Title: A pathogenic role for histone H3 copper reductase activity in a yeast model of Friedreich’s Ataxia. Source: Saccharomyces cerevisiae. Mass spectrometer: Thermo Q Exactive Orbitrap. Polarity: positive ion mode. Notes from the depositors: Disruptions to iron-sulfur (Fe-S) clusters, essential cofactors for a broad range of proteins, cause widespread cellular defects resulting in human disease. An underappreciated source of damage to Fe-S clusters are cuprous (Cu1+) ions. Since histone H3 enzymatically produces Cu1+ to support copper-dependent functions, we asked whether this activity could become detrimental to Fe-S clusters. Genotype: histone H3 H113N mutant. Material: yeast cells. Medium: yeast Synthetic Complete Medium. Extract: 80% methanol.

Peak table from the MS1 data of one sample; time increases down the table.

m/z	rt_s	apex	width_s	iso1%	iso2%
126.1028	783	1.8e4	186	-	-
139.1231	783	1.5e4	129	-	-
276.1958	787	9.1e4	201	-	-
454.1968	787	5.7e4	55	-	-
147.1606	787	5.1e4	53	-	-
156.1017	787	4.5e4	41	-	-
126.0916	787	4.3e4	202	-	-
251.1349	787	3.9e4	102	-	-
139.0503	787	2.3e4	186	-	-
186.1125	787	2.2e4	183	-	-
145.1337	787	2.0e4	138	-	-
433.2414	787	1.8e4	62	-	-
156.0501	790	1.8e4	39	-	-
90.0571	790	1.3e4	16	-	-
110.0717	793	2.1e5	147	-	-
157.0740	793	6.5e4	134	-	-
331.2201	793	3.3e4	40	-	-
151.0616	793	2.7e4	195	-	-
106.0867	793	2.7e4	198	-	-
209.0752	793	2.6e4	132	-	-
279.0930	793	1.9e4	143	-	-
201.1237	793	1.8e4	161	-	-
158.0963	793	1.7e4	164	-	-
271.6576	793	1.6e4	20	-	-
332.1854	793	1.4e4	167	-	-
166.1139	796	1.8e5	40	12	-
149.0639	796	4.8e4	155	-	-
367.1647	796	4.0e4	115	-	-
158.1542	796	3.0e4	192	-	-
156.0592	796	2.7e4	48	-	-
134.1007	796	1.9e4	128	-	-
188.1091	796	1.8e4	20	-	-
428.0371	796	1.5e4	74	-	-
156.0258	800	2.7e4	113	-	-
228.2323	800	1.6e4	173	-	-
225.1233	800	1.5e4	154	-	-
212.1316	803	1.4e5	62	-	-
212.1769	803	1.3e5	63	-	-
146.0272	803	6.1e4	202	-	-
212.1394	803	5.6e4	27	-	-
156.1287	803	3.3e4	76	-	-
162.0585	803	3.0e4	105	-	-
229.1545	803	2.6e4	189	-	-
133.0319	803	1.9e4	103	-	-
185.0924	806	4.1e4	198	-	-
156.1014	806	3.1e4	27	-	-
195.1219	806	1.6e4	158	-	-
170.1291	806	1.6e4	77	-	-
178.0358	806	1.5e4	27	-	-
138.0914	806	1.5e4	170	-	-
215.1391	806	1.4e4	153	-	-
267.0718	806	1.3e4	30	-	-
251.0697	810	5.9e5	147	-	-
239.1390	810	1.8e5	201	-	-
212.1057	810	1.7e5	120	-	-
310.0868	810	9.1e4	140	-	-
519.1790	810	6.4e4	118	20	-
122.0274	810	6.4e4	192	-	-
156.0242	810	3.9e4	30	-	-
136.0428	810	3.5e4	192	-	-
174.0763	810	3.0e4	195	-	-
113.0349	810	1.4e4	27	-	-
308.0304	810	1.4e4	36	-	-
268.1308	810	1.3e4	113	-	-
126.0552	813	5.6e4	205	-	-
212.0739	813	4.3e4	103	-	-
212.1117	813	4.0e4	125	-	-
382.2005	813	2.5e4	138	-	-
92.0712	813	2.3e4	192	-	-
150.0763	813	1.5e4	34	-	-
434.3344	813	1.4e4	30	-	-
231.1341	813	1.3e4	30	-	-
165.0772	813	1.2e4	37	-	-
171.0765	816	9.1e4	211	-	-
156.0836	816	3.4e4	93	-	-
156.1020	816	3.3e4	27	-	-
212.1183	816	2.8e4	43	-	-
394.1892	816	1.3e4	44	-	-
213.0165	816	1.1e4	27	-	-
116.0710	820	1.0e6	34	-	-
241.1547	820	6.9e4	198	-	-
252.0730	820	5.7e4	115	-	-
156.0552	820	4.1e4	142	-	-
211.1441	820	2.5e4	186	-	-
232.6002	820	1.2e4	34	-	-
209.1038	820	1.2e4	73	-	-
90.0556	823	4.6e5	369	-	-
123.0406	823	2.1e5	210	-	-
203.0067	823	5.1e4	129	-	-
145.0513	823	3.1e4	33	-	-
308.1093	823	1.6e4	47	-	-
103.0588	823	1.6e4	144	-	-
197.0925	823	1.4e4	134	-	-
232.1179	823	1.2e4	30	-	-
212.0113	827	1.2e5	40	-	-
111.0445	827	1.3e4	24	-	-
121.0763	827	1.2e4	27	-	-
212.0644	830	8.3e4	20	-	-
166.0645	830	4.1e4	183	-	-
156.0977	830	3.9e4	99	-	-
